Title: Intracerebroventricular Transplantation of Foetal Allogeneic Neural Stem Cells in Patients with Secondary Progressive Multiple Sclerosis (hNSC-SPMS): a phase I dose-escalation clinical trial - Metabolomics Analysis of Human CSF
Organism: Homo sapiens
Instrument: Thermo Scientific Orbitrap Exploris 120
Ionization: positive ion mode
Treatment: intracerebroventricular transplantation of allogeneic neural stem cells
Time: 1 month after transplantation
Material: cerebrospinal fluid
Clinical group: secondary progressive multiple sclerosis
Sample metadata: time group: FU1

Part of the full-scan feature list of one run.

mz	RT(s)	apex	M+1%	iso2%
129.9790	230	1.9e5	-	-
234.4595	230	1.9e5	-	-
130.9583	230	1.8e5	-	-
279.9001	230	1.5e5	-	-
82.0223	230	1.3e5	-	-
522.1366	230	1.3e5	-	-
103.0111	230	1.2e5	-	-
196.0168	230	7.3e5	-	-
95.5019	230	7.2e5	-	-
178.9907	230	7.2e5	-	-
188.0004	230	6.0e5	-	-
107.0200	230	4.9e5	-	-
203.0218	230	4.8e5	-	-
155.9874	230	4.5e5	-	-
175.9804	230	4.2e5	-	-
151.9497	230	4.2e5	-	-
128.9509	230	3.3e5	-	-
161.4944	230	3.1e5	-	-
140.9811	230	3.0e5	-	-
168.9987	230	2.9e5	-	-
161.9952	230	2.9e5	-	-
193.5040	230	2.8e5	-	-
169.0059	230	2.4e5	-	-
196.9936	230	2.2e5	-	-
249.5927	230	2.1e5	-	-
224.9918	230	1.8e5	-	-
162.9844	230	1.8e5	-	-
166.0041	230	1.7e5	-	-
270.1060	230	1.5e5	-	-
115.5174	230	1.5e5	-	-
78.5002	230	1.4e5	-	-
407.3461	230	1.4e5	-	-
357.8235	230	1.0e5	-	-
167.0128	230	7.6e5	-	-
131.0349	230	7.2e5	-	-
302.9162	230	5.8e5	-	-
129.5357	230	4.7e5	-	-
165.9829	230	3.4e5	-	-
172.9775	230	3.3e5	-	-
585.2713	230	2.8e5	-	-
96.9609	230	2.6e5	-	-
150.9958	230	2.6e5	-	-
119.5280	230	2.5e5	-	-
254.6452	230	2.5e5	-	-
239.2369	230	2.2e5	-	-
92.0054	230	1.9e5	-	-
288.8888	230	1.9e5	-	-
249.9572	230	1.8e5	-	-
261.8897	230	1.8e5	-	-
124.9777	230	1.5e5	-	-
150.9881	230	1.4e5	-	-
174.1278	230	1.4e5	-	-
118.0309	230	1.1e5	-	-
486.1467	230	1.0e5	-	-
137.0375	230	4.5e5	-	-
333.0475	230	4.5e5	53	-
667.1770	230	3.2e5	-	-
296.5381	230	2.9e5	-	-
127.9722	230	2.7e5	-	-
117.0243	230	2.7e5	-	-
249.9390	230	2.6e5	-	-
166.9907	230	2.6e5	-	-
300.9207	230	2.1e5	-	-
297.0368	230	2.0e5	-	-
119.5157	230	1.9e5	-	-
119.5174	230	1.8e5	-	-
168.9759	230	1.5e5	-	-
360.3190	230	1.5e5	-	-
222.0326	230	1.5e5	-	-
129.5244	230	1.2e5	-	-
108.0231	231	7.4e5	-	-
125.5296	231	6.0e5	-	-
119.0295	231	5.3e5	-	-
105.0164	231	5.3e5	-	-
117.5301	231	3.9e5	-	-
259.0285	231	3.3e5	-	-
251.9346	231	2.0e5	-	-
103.9556	231	1.9e5	-	-
69.4950	231	1.8e5	-	-
87.5096	231	9.4e4	-	-
105.5201	231	6.0e5	-	-
119.5230	231	4.7e5	-	-
138.4800	231	2.9e5	-	-
96.0110	231	2.0e5	-	-
185.9889	231	1.6e5	-	-
177.9813	231	1.5e5	-	-
94.0057	231	1.3e5	-	-
411.0938	231	1.0e5	-	-
156.9906	231	8.8e5	-	-
181.9959	231	5.2e5	21	-
114.9672	231	5.2e5	-	-
200.9724	231	4.6e5	-	-
201.9909	231	3.5e5	-	-
117.0260	231	2.3e5	-	-
104.0085	231	1.5e5	-	-
703.2147	231	9.5e4	-	-
114.5585	231	1.5e5	-	-
72.9372	231	1.5e5	-	-
77.0012	231	1.4e5	-	-
536.1662	231	1.3e5	-	-
